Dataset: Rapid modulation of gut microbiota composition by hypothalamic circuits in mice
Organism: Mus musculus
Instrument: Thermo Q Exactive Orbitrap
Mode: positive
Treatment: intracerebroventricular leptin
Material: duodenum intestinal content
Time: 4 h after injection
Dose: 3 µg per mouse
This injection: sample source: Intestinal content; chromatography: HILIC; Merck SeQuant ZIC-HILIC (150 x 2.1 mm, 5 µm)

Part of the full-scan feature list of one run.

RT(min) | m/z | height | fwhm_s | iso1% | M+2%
9.53 | 373.244 | 3.9e5 | 13 | - | -
9.53 | 346.197 | 3.8e5 | 16 | - | -
9.53 | 88.039 | 3.3e5 | 89 | - | -
9.53 | 322.143 | 2.0e5 | 13 | - | -
9.53 | 391.199 | 1.8e5 | 26 | - | -
9.53 | 508.276 | 1.5e5 | 19 | - | -
9.53 | 190.120 | 1.3e5 | 13 | - | -
9.53 | 543.312 | 1.2e5 | 26 | - | -
9.53 | 527.319 | 1.1e5 | 32 | - | -
9.53 | 409.208 | 5.5e4 | 19 | - | -
9.58 | 295.128 | 1.0e6 | 13 | 16 | -
9.58 | 118.051 | 7.6e5 | 19 | - | -
9.58 | 421.244 | 5.0e5 | 10 | - | -
9.58 | 145.134 | 4.2e5 | 13 | - | -
9.58 | 613.354 | 1.2e5 | 19 | - | -
9.58 | 130.123 | 1.1e5 | 45 | - | -
9.58 | 331.206 | 1.0e5 | 19 | - | -
9.63 | 555.386 | 1.5e6 | 10 | - | -
9.63 | 136.043 | 1.1e6 | 13 | - | -
9.63 | 247.129 | 8.6e5 | 16 | - | -
9.63 | 159.113 | 8.3e5 | 10 | - | -
9.63 | 494.260 | 6.5e5 | 16 | - | -
9.63 | 380.229 | 6.3e5 | 13 | - | -
9.63 | 416.250 | 5.8e5 | 16 | - | -
9.63 | 123.102 | 5.1e5 | 13 | - | -
9.63 | 292.132 | 5.1e5 | 29 | - | -
9.63 | 561.324 | 4.6e5 | 10 | - | -
9.63 | 376.186 | 3.9e5 | 23 | - | -
9.63 | 403.218 | 3.5e5 | 19 | - | -
9.63 | 382.196 | 3.0e5 | 19 | - | -
9.63 | 96.081 | 2.8e5 | 13 | - | -
9.63 | 423.223 | 2.5e5 | 10 | - | -
9.63 | 456.317 | 2.2e5 | 16 | - | -
9.63 | 447.223 | 2.1e5 | 29 | 45 | -
9.63 | 318.165 | 1.9e5 | 16 | - | -
9.63 | 125.107 | 1.9e5 | 26 | - | -
9.63 | 125.071 | 1.8e5 | 71 | - | -
9.63 | 143.081 | 1.5e5 | 74 | - | -
9.63 | 557.329 | 1.4e5 | 23 | - | -
9.63 | 513.302 | 1.4e5 | 23 | - | -
9.63 | 338.170 | 1.3e5 | 23 | - | -
9.63 | 344.181 | 1.1e5 | 64 | - | -
9.63 | 380.181 | 9.9e4 | 29 | - | -
9.63 | 167.082 | 9.8e4 | 19 | - | -
9.63 | 224.012 | 8.9e4 | 35 | - | -
9.63 | 784.581 | 8.6e4 | 35 | - | -
9.63 | 96.057 | 7.8e4 | 32 | - | -
9.63 | 210.112 | 6.3e4 | 19 | - | -
9.69 | 61.040 | 1.1e6 | 42 | - | -
9.69 | 316.186 | 1.0e6 | 32 | 16 | -
9.69 | 359.228 | 6.6e5 | 16 | - | -
9.69 | 201.123 | 2.9e5 | 35 | - | -
9.69 | 415.266 | 1.3e5 | 16 | - | -
9.69 | 492.246 | 1.2e5 | 29 | - | -
9.69 | 488.250 | 1.2e5 | 23 | - | -
9.69 | 180.102 | 1.2e5 | 39 | - | -
9.74 | 147.076 | 1.4e6 | 13 | - | -
9.74 | 272.160 | 9.1e5 | 13 | - | -
9.74 | 399.271 | 5.8e5 | 16 | - | -
9.74 | 472.276 | 4.0e5 | 23 | - | -
9.74 | 142.069 | 2.3e5 | 13 | - | -
9.74 | 136.087 | 2.0e5 | 13 | - | -
9.74 | 139.050 | 1.5e5 | 42 | - | -
9.79 | 280.129 | 1.8e6 | 13 | - | -
9.79 | 279.134 | 1.6e6 | 16 | - | -
9.79 | 148.060 | 6.8e5 | 13 | - | -
9.79 | 547.308 | 5.7e5 | 13 | - | -
9.79 | 334.197 | 4.8e5 | 19 | 15 | -
9.79 | 389.182 | 3.7e5 | 13 | - | -
9.79 | 401.276 | 3.4e5 | 10 | - | -
9.79 | 116.082 | 3.2e5 | 16 | - | -
9.79 | 458.260 | 2.3e5 | 29 | - | -
9.79 | 126.055 | 9.1e4 | 13 | - | -
9.79 | 83.067 | 7.3e4 | 58 | - | -
9.85 | 203.139 | 1.8e6 | 16 | - | -
9.85 | 294.144 | 9.3e5 | 10 | - | -
9.85 | 343.197 | 6.2e5 | 26 | - | -
9.85 | 587.303 | 4.1e5 | 13 | - | -
9.85 | 462.237 | 3.9e5 | 10 | - | -
9.85 | 570.324 | 3.6e5 | 13 | - | -
9.85 | 447.244 | 2.8e5 | 13 | - | -
9.85 | 476.271 | 1.9e5 | 13 | - | -
9.85 | 413.238 | 1.6e5 | 26 | - | -
9.85 | 409.244 | 1.5e5 | 54 | - | -
9.90 | 245.160 | 1.6e6 | 13 | - | -
9.90 | 191.105 | 1.1e6 | 10 | - | -
9.90 | 121.065 | 8.1e5 | 13 | - | -
9.90 | 118.065 | 7.5e5 | 13 | - | -
9.90 | 407.194 | 4.1e5 | 10 | - | -
9.90 | 531.277 | 3.7e5 | 13 | - | -
9.90 | 419.251 | 3.4e5 | 10 | - | -
9.90 | 60.045 | 2.6e5 | 29 | - | -
9.90 | 428.250 | 2.1e5 | 32 | - | -
9.90 | 173.128 | 1.9e5 | 23 | - | -
9.90 | 531.312 | 1.7e5 | 48 | - | -
9.90 | 195.123 | 1.4e5 | 80 | - | -
9.96 | 331.197 | 1.2e6 | 16 | 17 | -
9.96 | 324.155 | 5.4e5 | 13 | - | -
9.96 | 403.218 | 3.8e5 | 10 | - | -
9.96 | 414.234 | 3.7e5 | 10 | - | -
9.96 | 488.270 | 2.3e5 | 28 | - | -
9.96 | 152.070 | 2.1e5 | 95 | - | -
10.01 | 371.264 | 3.9e5 | 10 | - | -
10.01 | 80.050 | 1.7e5 | 301 | - | -
10.06 | 253.118 | 1.4e6 | 13 | - | -
10.06 | 231.145 | 6.3e5 | 16 | - | -
10.06 | 282.119 | 4.8e5 | 19 | - | -
10.06 | 192.102 | 3.4e5 | 22 | - | -
10.06 | 302.170 | 2.7e5 | 19 | - | -
10.06 | 304.132 | 2.4e5 | 19 | - | -
10.06 | 462.255 | 1.7e5 | 41 | - | -
10.06 | 68.050 | 7.4e4 | 80 | - | -
10.11 | 118.053 | 1.0e6 | 32 | - | -
10.11 | 132.095 | 6.0e5 | 19 | - | -
10.11 | 132.142 | 5.5e5 | 38 | - | -
10.11 | 251.105 | 4.4e5 | 13 | - | -
10.11 | 473.271 | 2.8e5 | 19 | - | -
10.11 | 186.149 | 1.9e5 | 35 | - | -
10.11 | 362.191 | 1.7e5 | 16 | - | -
10.11 | 521.511 | 1.7e5 | 105 | - | -
10.11 | 200.164 | 1.6e5 | 32 | - | -
10.11 | 101.079 | 1.5e5 | 38 | - | -
10.11 | 174.112 | 1.1e5 | 41 | - | -
10.17 | 317.181 | 1.3e6 | 13 | - | -
10.17 | 75.076 | 1.2e6 | 13 | - | -
10.17 | 489.266 | 1.0e6 | 13 | - | -
10.17 | 133.099 | 7.8e5 | 35 | - | -
10.17 | 71.069 | 7.6e5 | 9 | - | -
10.17 | 402.234 | 4.0e5 | 25 | - | -
10.17 | 233.149 | 3.9e5 | 22 | - | -
10.17 | 92.110 | 3.3e5 | 44 | - | -
10.17 | 417.233 | 3.3e5 | 22 | - | -
10.17 | 437.203 | 2.1e5 | 35 | - | -
10.17 | 454.266 | 1.8e5 | 32 | - | -
10.17 | 395.191 | 1.2e5 | 22 | - | -
10.22 | 385.255 | 5.1e5 | 13 | - | -
10.22 | 116.079 | 4.1e5 | 13 | - | -
10.22 | 347.192 | 3.9e5 | 16 | - | -
10.22 | 143.081 | 1.6e5 | 16 | - | -
10.27 | 116.066 | 1.7e6 | 22 | - | -
10.27 | 246.145 | 1.4e6 | 13 | - | -
10.27 | 115.087 | 9.8e5 | 16 | - | -
10.27 | 117.068 | 9.7e5 | 19 | - | -
10.27 | 320.181 | 5.7e5 | 28 | - | -
10.27 | 517.297 | 2.9e5 | 25 | - | -
10.27 | 322.143 | 2.0e5 | 16 | - | -
10.27 | 418.229 | 2.0e5 | 13 | - | -
10.27 | 119.016 | 1.3e5 | 32 | - | -
10.27 | 555.313 | 1.3e5 | 41 | - | -
10.32 | 247.129 | 1.2e6 | 13 | - | -
10.32 | 196.097 | 8.4e5 | 13 | - | -
10.32 | 387.260 | 7.9e5 | 13 | - | -
10.32 | 108.068 | 7.0e5 | 169 | - | -
10.32 | 318.166 | 5.2e5 | 16 | - | -
10.32 | 361.208 | 4.2e5 | 45 | - | -
10.32 | 142.086 | 3.9e5 | 44 | - | -
10.32 | 515.282 | 3.9e5 | 16 | - | -
10.32 | 373.208 | 3.6e5 | 28 | - | -
10.32 | 391.218 | 2.5e5 | 19 | - | -
10.32 | 79.042 | 2.4e5 | 102 | - | -
10.32 | 190.090 | 2.3e5 | 19 | - | -
10.32 | 222.112 | 2.1e5 | 57 | - | -
10.32 | 454.302 | 2.0e5 | 13 | - | -
10.32 | 128.107 | 1.7e5 | 70 | - | -
10.32 | 148.060 | 1.7e5 | 19 | - | -
10.32 | 142.123 | 1.6e5 | 41 | - | -
10.32 | 234.148 | 1.4e5 | 48 | - | -
10.38 | 165.077 | 1.4e6 | 320 | 16 | -
10.38 | 128.071 | 1.2e6 | 13 | - | -
10.38 | 79.029 | 8.2e5 | 211 | - | -
10.38 | 334.139 | 8.2e5 | 10 | - | -
10.38 | 116.107 | 5.0e5 | 32 | - | -
10.38 | 460.222 | 4.4e5 | 13 | - | -
10.38 | 142.117 | 2.9e5 | 73 | - | -
10.38 | 105.068 | 2.6e5 | 19 | - | -
10.38 | 316.186 | 2.2e5 | 10 | - | -
10.38 | 151.058 | 2.1e5 | 32 | - | -
10.38 | 127.086 | 2.0e5 | 28 | - | -
10.38 | 82.042 | 1.9e5 | 122 | - | -
10.38 | 274.022 | 1.7e5 | 22 | - | -
10.38 | 444.244 | 1.3e5 | 13 | - | -
10.43 | 74.096 | 1.5e6 | 48 | - | -
10.43 | 132.098 | 1.5e6 | 22 | - | -
10.43 | 62.060 | 9.1e5 | 31 | - | -
10.43 | 118.083 | 8.0e5 | 16 | - | -
10.43 | 94.053 | 6.1e5 | 381 | - | -
10.43 | 156.102 | 6.0e5 | 25 | - | -
10.43 | 106.086 | 5.3e5 | 10 | - | -
10.43 | 138.116 | 4.7e5 | 51 | - | -
10.43 | 428.286 | 3.7e5 | 16 | - | -
10.43 | 154.086 | 3.4e5 | 28 | - | -
10.43 | 132.110 | 3.3e5 | 16 | - | -
10.43 | 138.049 | 3.2e5 | 38 | - | -
10.43 | 129.105 | 3.0e5 | 41 | - | -
10.43 | 172.133 | 2.8e5 | 47 | - | -
10.43 | 134.027 | 2.3e5 | 41 | - | -
10.43 | 103.054 | 2.3e5 | 57 | - | -
10.43 | 131.049 | 1.8e5 | 32 | - | -
10.43 | 226.118 | 1.3e5 | 109 | - | -
10.43 | 130.123 | 1.3e5 | 13 | - | -
